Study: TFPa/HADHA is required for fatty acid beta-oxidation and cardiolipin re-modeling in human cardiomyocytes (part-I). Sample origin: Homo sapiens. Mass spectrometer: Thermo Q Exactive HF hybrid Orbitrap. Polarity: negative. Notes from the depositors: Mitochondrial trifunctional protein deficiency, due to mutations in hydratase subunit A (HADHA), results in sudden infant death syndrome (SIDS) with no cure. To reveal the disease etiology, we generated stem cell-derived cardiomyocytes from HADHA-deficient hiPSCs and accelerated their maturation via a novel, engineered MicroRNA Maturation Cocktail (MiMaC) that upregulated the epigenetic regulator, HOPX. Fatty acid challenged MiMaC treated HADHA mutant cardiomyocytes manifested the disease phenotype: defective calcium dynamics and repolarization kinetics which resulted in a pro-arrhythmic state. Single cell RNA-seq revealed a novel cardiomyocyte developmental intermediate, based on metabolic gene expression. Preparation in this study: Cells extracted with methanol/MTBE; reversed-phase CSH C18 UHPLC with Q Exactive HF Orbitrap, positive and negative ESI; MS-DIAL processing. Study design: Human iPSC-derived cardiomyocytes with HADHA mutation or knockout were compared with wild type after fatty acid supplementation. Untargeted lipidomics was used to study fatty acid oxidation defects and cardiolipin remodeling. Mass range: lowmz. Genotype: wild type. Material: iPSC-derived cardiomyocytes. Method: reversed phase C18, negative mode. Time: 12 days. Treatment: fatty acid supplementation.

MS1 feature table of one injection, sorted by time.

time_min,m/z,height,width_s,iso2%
2.22,408.248,4.9e5,3,-
2.22,132.056,4.4e5,29,-
2.22,351.221,3.9e5,4,-
2.22,144.056,3.5e5,70,-
2.22,431.193,2.5e5,4,-
2.22,250.337,2.2e5,1,-
2.23,587.508,7.3e5,4,-
2.23,304.257,6.6e5,3,-
2.23,254.115,5.5e5,2,-
2.23,256.357,5.4e5,3,-
2.23,355.158,5.2e5,4,-
2.23,293.176,4.7e5,5,-
2.23,353.281,4.5e5,4,-
2.23,395.195,2.5e5,5,-
2.23,413.222,2.5e5,4,-
2.23,212.020,7.0e5,2,-
2.23,251.856,3.6e5,3,-
2.23,256.359,3.6e5,3,-
2.23,369.241,3.6e5,3,-
2.23,374.281,3.5e5,5,-
2.23,139.006,1.8e5,5,-
2.23,377.229,1.4e5,5,-
2.24,258.678,4.0e5,3,-
2.24,134.035,3.3e5,219,-
2.24,339.215,3.0e5,4,-
2.24,536.474,2.8e5,2,-
2.24,102.931,2.8e5,4,-
2.24,354.276,1.5e5,4,-
2.25,533.455,1.1e6,3,-
2.25,127.000,9.0e5,14,-
2.25,419.239,7.2e5,4,-
2.25,315.254,5.3e5,3,-
2.25,615.459,4.2e5,3,-
2.25,260.266,4.2e5,2,-
2.25,313.192,3.5e5,3,-
2.25,344.136,3.3e5,5,-
2.25,439.307,3.3e5,2,-
2.25,171.102,1.4e5,4,-
2.25,440.284,1.3e5,5,-
2.25,304.247,2.6e5,3,-
2.27,212.018,7.8e5,23,-
2.27,118.040,5.9e5,19,-
2.28,212.134,5.7e5,9,-
2.28,370.296,1.4e5,3,-
2.29,106.040,5.8e5,55,-
2.29,405.223,9.9e5,4,-
2.29,136.891,2.3e5,9,-
2.30,901.366,1.7e5,3,-
2.32,212.015,4.5e5,3,-
2.33,212.056,1.9e5,11,-
2.35,119.946,4.0e5,5,-
2.35,143.990,1.9e5,9,-
2.35,121.943,1.7e5,42,-
2.38,389.291,1.2e6,4,-
2.38,375.275,3.8e5,4,-
2.38,105.045,1.5e5,15,-
2.38,522.273,1.3e5,2,-
2.39,143.035,1.2e5,12,-
2.40,375.185,4.1e5,7,-
2.40,344.135,2.3e5,7,-
2.40,546.319,1.4e5,3,-
2.40,316.104,1.3e5,2,-
2.40,269.088,1.3e5,6,-
2.41,365.246,3.6e5,3,-
2.41,118.968,1.3e5,11,-
2.41,276.875,1.2e5,9,-
2.42,280.265,5.2e5,3,-
2.42,352.946,1.6e5,5,-
2.42,326.270,1.4e5,4,-
2.42,232.965,1.3e5,6,-
2.42,270.943,1.3e5,2,-
2.42,222.017,1.3e5,4,-
2.42,394.263,7.3e5,5,-
2.42,339.199,4.3e5,3,-
2.42,246.981,4.1e5,5,-
2.42,328.984,3.0e5,4,-
2.42,410.988,1.9e5,2,-
2.42,663.540,1.7e5,2,-
2.42,413.268,1.7e5,2,-
2.42,118.926,1.7e5,3,-
2.42,223.020,1.6e5,4,-
2.42,265.148,1.4e5,3,-
2.42,477.158,1.3e5,2,-
2.42,263.012,1.3e5,5,-
2.42,291.007,1.2e5,4,-
2.43,101.932,9.8e5,6,-
2.43,325.184,9.0e5,4,-
2.43,244.065,7.9e5,5,-
2.43,613.524,6.3e5,4,-
2.43,139.006,5.9e5,4,-
2.43,311.169,5.6e5,4,-
2.43,156.980,5.5e5,5,-
2.43,117.927,5.5e5,5,-
2.43,463.328,3.7e5,5,-
2.43,439.284,1.7e5,3,-
2.43,305.023,1.6e5,3,-
2.43,481.331,1.6e5,3,-
2.43,345.016,1.5e5,5,-
2.43,141.052,1.4e5,4,-
2.44,293.176,6.6e5,5,-
2.44,220.020,4.0e5,5,-
2.44,114.933,2.7e5,4,-
2.44,181.009,2.7e5,5,-
2.44,415.262,2.5e5,3,-
2.44,466.300,1.9e5,2,-
2.44,377.237,1.7e5,2,-
2.44,286.974,1.6e5,4,-
2.44,166.032,1.4e5,4,-
2.44,303.233,1.2e5,4,-
2.45,363.252,8.4e5,4,-
2.45,349.236,3.8e5,4,-
2.45,445.255,2.9e5,4,-
2.45,365.231,1.9e5,3,-
2.45,317.225,1.9e5,3,-
2.45,433.336,1.8e5,5,-
2.45,204.970,1.6e5,7,-
2.45,403.244,1.2e5,3,-
2.46,327.254,5.6e5,4,-
2.46,102.931,3.3e5,5,-
2.46,449.313,2.4e5,6,-
2.46,439.307,2.2e5,4,-
2.46,431.239,1.3e5,4,-
2.47,132.019,5.0e5,28,-
2.47,491.360,2.1e5,3,-
2.47,118.923,1.2e5,3,-
2.49,146.965,1.2e6,3,-
2.49,165.978,1.5e5,3,-
2.50,119.946,5.1e5,7,-
2.50,212.929,1.2e5,4,-
2.51,389.291,7.2e5,4,-
2.51,375.275,1.6e5,4,-
2.51,211.226,1.4e5,3,-
2.52,212.926,1.3e5,4,-
2.52,304.940,1.2e5,18,-
2.53,143.990,2.1e5,26,-
2.55,465.322,4.6e5,4,-
2.55,451.307,2.3e5,3,-
2.57,401.291,6.6e5,4,-
2.57,118.040,4.8e5,9,-
2.57,391.263,2.0e5,3,32
2.57,215.896,1.2e5,7,-
2.57,208.353,1.2e5,7,-
2.59,121.943,1.9e5,10,-
2.59,212.055,1.8e5,4,-
2.60,212.134,5.5e5,5,-
2.60,127.000,7.7e5,3,-
2.61,146.035,1.2e5,11,-
2.62,119.946,5.2e5,10,-
2.65,212.097,1.4e5,11,-
2.65,115.029,1.2e5,15,-
2.70,415.307,1.2e6,3,-
2.70,401.291,3.7e5,3,-
2.73,212.017,7.0e5,7,-
2.73,142.040,1.8e5,10,-
2.75,212.059,4.0e5,50,-
2.76,212.131,7.2e5,23,-
2.76,118.040,4.3e5,6,-
2.77,127.000,6.5e5,2,-
2.77,457.188,1.2e5,4,-
2.77,357.280,1.2e5,2,-
2.78,308.268,1.3e5,2,-
2.79,212.020,7.2e5,7,-
2.79,239.059,6.6e5,3,-
2.79,313.079,3.3e5,3,-
2.80,223.028,1.9e5,3,-
2.81,127.000,8.3e5,7,-
2.81,136.891,1.8e5,8,-
2.83,115.919,9.5e5,6,-
2.83,243.953,2.9e5,27,-
2.83,121.943,2.0e5,17,-
2.84,395.296,2.3e5,3,-
2.84,212.129,7.1e5,6,-
2.84,212.016,6.0e5,5,-
2.85,212.056,2.5e5,22,-
2.86,106.040,5.4e5,45,-
2.87,212.017,6.4e5,6,-
2.87,118.040,4.9e5,17,-
2.87,108.019,1.2e5,12,-
2.89,473.306,7.1e5,3,-
2.89,212.100,1.3e5,3,-
2.90,212.130,7.1e5,4,-
2.91,384.312,1.6e5,2,-
2.91,212.052,1.3e5,8,-
2.92,457.188,2.6e5,3,-
2.92,143.990,1.6e5,12,-
2.92,212.926,1.6e5,3,-
2.92,202.987,2.6e5,12,-
2.92,247.018,1.3e5,5,-
2.93,127.000,1.0e6,6,-
2.93,333.280,4.5e5,3,-
2.93,234.975,3.7e5,31,-
2.93,116.971,3.6e5,24,-
2.93,201.025,2.6e5,43,-
2.93,230.049,2.5e5,13,-
2.93,223.020,2.1e5,3,-
2.93,142.040,2.0e5,8,-
2.93,372.312,1.6e5,4,-
2.93,298.130,1.4e5,4,-
2.94,491.360,9.1e5,4,-
2.94,449.312,9.0e5,4,-
2.94,156.980,8.5e5,3,-
2.94,139.006,5.9e5,3,-
2.94,344.135,5.2e5,4,-
2.94,293.176,5.1e5,5,-
2.94,102.931,4.6e5,4,-
2.94,160.973,4.4e5,4,-
2.94,443.210,3.1e5,3,-
2.94,220.020,2.8e5,4,-
2.94,481.331,2.4e5,2,-
2.94,470.198,2.4e5,3,-
2.94,302.089,2.2e5,3,-
2.94,328.984,2.1e5,3,-
2.94,599.526,2.0e5,2,-
2.94,345.016,1.9e5,3,-
2.94,316.104,1.8e5,5,-
2.94,160.978,1.7e5,3,-
2.94,171.102,1.5e5,3,-
2.94,305.023,1.5e5,2,-
2.95,112.984,3.0e5,49,-
2.95,181.009,1.8e5,5,-
2.95,212.020,6.5e5,3,-
2.95,222.936,1.9e5,9,-
2.96,119.946,5.1e5,16,-
2.96,492.362,2.8e5,4,-
2.96,450.315,2.4e5,4,-
2.96,287.994,1.6e5,4,-
2.97,276.875,1.2e5,5,-
2.97,439.283,1.2e5,3,-
2.98,143.035,1.2e5,4,-
2.98,212.928,1.7e5,5,-
2.98,236.971,1.2e5,5,-
2.99,359.280,2.4e5,3,-
3.00,212.093,2.2e5,7,-
3.00,143.915,1.8e5,7,-
3.01,243.953,2.9e5,6,-
3.01,381.337,2.2e5,5,-
3.04,215.899,1.3e5,5,-
3.05,212.017,7.8e5,5,-
3.05,212.056,2.0e5,3,-
3.05,208.350,1.4e5,4,-
3.06,134.893,7.2e5,3,-
3.06,301.254,2.4e5,2,-
3.06,467.338,2.4e5,2,-
3.06,107.024,1.6e5,6,-
3.07,136.891,2.1e5,3,-
3.07,212.097,1.2e5,3,-
3.08,342.301,2.0e5,1,-
3.08,181.008,1.6e5,2,-
3.09,127.000,9.7e5,7,-
3.09,399.312,8.3e5,3,-
3.09,344.135,3.6e5,3,-
3.09,385.296,2.7e5,2,-
3.09,375.267,1.6e5,2,-
3.09,332.270,1.6e5,2,-
3.09,223.020,1.4e5,2,-
3.09,137.035,1.2e5,2,-
3.09,405.304,1.2e5,2,-
3.10,281.248,1.1e6,4,-
3.10,156.980,8.0e5,4,-
3.10,132.019,5.5e5,62,-
3.10,311.169,4.9e5,3,-
3.10,339.200,4.6e5,2,-
3.10,102.931,4.2e5,5,-
3.10,439.284,2.6e5,5,-
3.10,508.350,2.5e5,2,-
3.10,529.273,2.2e5,3,-
3.10,114.933,1.9e5,6,-
3.10,222.017,1.9e5,2,-
3.10,287.994,1.9e5,6,-
3.10,483.328,1.8e5,2,-
3.10,420.323,1.7e5,2,-
3.10,194.905,1.5e5,1,-
3.10,316.104,1.5e5,4,-
3.10,383.175,1.2e5,3,-
3.10,507.375,1.2e5,3,-
3.10,139.006,1.1e6,4,-
3.10,447.270,9.6e5,4,-
3.10,325.184,9.2e5,4,-
3.10,293.176,6.2e5,4,-
3.10,117.927,5.3e5,4,-
3.10,343.285,3.3e5,3,-
3.10,729.626,3.1e5,4,-
3.10,114.329,2.4e5,3,-
3.11,281.960,7.9e5,2,-
3.11,284.577,7.5e5,2,-
3.11,220.020,5.3e5,5,-
3.11,114.331,1.5e5,2,-
3.12,341.223,1.2e6,3,-
3.12,671.522,1.1e6,3,-
3.12,289.176,7.1e5,4,-
3.12,277.532,6.9e5,3,-
3.12,383.189,6.9e5,3,-
3.12,319.241,6.5e5,2,-
3.12,160.973,5.9e5,5,-
3.12,481.331,5.0e5,4,-
3.12,343.219,2.5e5,4,-
3.12,100.934,1.9e5,4,-
3.12,688.582,1.8e5,3,-
3.13,379.252,8.2e5,3,-
3.13,289.181,6.6e5,3,-
3.13,212.015,6.3e5,8,-
3.13,277.526,6.1e5,3,-
3.13,402.312,5.5e5,3,-
3.13,381.312,2.1e5,3,-
3.13,214.065,2.0e5,4,-
3.13,359.295,4.6e5,1,-
3.13,423.226,3.6e5,4,-
3.13,122.035,3.4e5,36,-
3.15,212.132,7.9e5,26,-
3.16,119.946,5.1e5,11,-
3.16,145.051,1.7e5,10,-
3.16,178.061,1.5e5,38,-
3.16,404.310,1.3e5,2,-
3.17,134.894,4.9e5,6,-
3.17,243.953,3.7e5,10,-
3.17,136.891,1.5e5,4,-
3.18,212.927,1.4e5,5,-
3.19,208.354,1.2e5,2,-
3.20,139.006,2.0e5,7,-
3.20,143.990,1.6e5,11,-
3.20,479.374,1.2e5,2,-
3.21,212.097,1.3e5,3,-
3.22,403.307,1.2e6,2,-
3.22,457.288,1.3e5,2,-
3.22,223.020,1.3e5,10,-
3.23,212.128,4.2e5,3,-
3.23,132.056,3.4e5,112,-
3.23,158.938,1.9e5,4,-
3.23,477.359,1.6e5,2,-
3.23,508.350,1.3e5,11,-
3.24,435.348,1.9e5,2,-
3.24,111.019,1.2e5,8,-
3.26,445.369,1.3e5,2,-
3.27,739.458,1.4e5,2,-
3.27,137.034,1.2e5,8,-
3.27,116.971,2.8e5,11,-
3.27,216.933,1.3e5,9,-
3.27,270.208,1.2e5,2,-
3.28,121.943,1.7e5,11,-
3.28,431.193,1.5e5,10,-
3.28,156.056,1.5e5,31,-
3.28,443.338,1.2e5,2,-
3.29,165.040,5.6e5,2,-
3.29,314.078,3.5e5,2,-
3.29,239.059,3.3e5,2,-
3.29,315.075,1.8e5,2,-
3.29,297.047,1.6e5,2,-
3.29,655.160,1.5e5,2,-
3.30,208.350,1.2e5,4,-
3.30,139.006,1.7e5,2,-
3.32,133.040,1.4e5,5,-
3.32,297.243,1.3e5,5,-
3.32,653.170,1.2e5,3,-
3.32,166.032,1.2e5,4,-
3.33,112.984,7.0e5,3,-
3.33,212.015,6.6e5,7,-
3.33,358.151,6.4e5,4,-
3.33,293.176,5.7e5,4,-
3.33,212.128,5.4e5,6,-
3.33,571.166,3.6e5,3,-
3.33,269.248,2.9e5,7,-
3.33,297.280,2.9e5,3,-
3.33,285.271,2.7e5,4,-
3.33,141.052,2.7e5,4,-
3.33,127.036,2.5e5,2,-
3.33,122.035,2.4e5,33,-
3.33,202.987,2.3e5,16,-
3.33,276.874,2.3e5,2,-
3.33,365.267,2.3e5,3,-
3.33,302.089,2.1e5,4,-
3.33,188.971,2.1e5,3,-
3.33,389.291,2.0e5,6,-
3.33,262.976,2.0e5,3,-
3.33,276.992,1.9e5,3,-
3.33,298.130,1.5e5,4,-
3.33,418.326,1.5e5,4,-
3.33,171.102,1.5e5,9,-
3.33,198.896,1.4e5,4,-
3.33,194.905,1.3e5,3,-
3.33,215.898,1.3e5,13,-
3.33,383.174,1.3e5,4,-
3.33,255.073,1.2e5,4,-
3.34,419.320,1.1e6,4,-
3.34,104.820,1.0e6,3,-
3.34,433.335,1.0e6,4,-
3.34,331.267,7.7e5,4,-
3.34,104.932,6.5e5,3,-
3.34,230.049,6.0e5,2,-
3.34,344.135,5.4e5,3,-
3.34,405.304,4.7e5,3,-
3.34,615.539,4.7e5,2,-
3.34,227.201,4.4e5,14,-
3.34,103.263,4.2e5,3,-
3.34,235.844,2.8e5,3,-
3.34,104.822,2.4e5,2,-
3.34,416.284,2.4e5,4,-
3.34,103.374,2.4e5,3,-
3.34,587.508,2.3e5,2,-
3.34,316.104,2.2e5,3,-
3.34,987.402,2.2e5,2,-
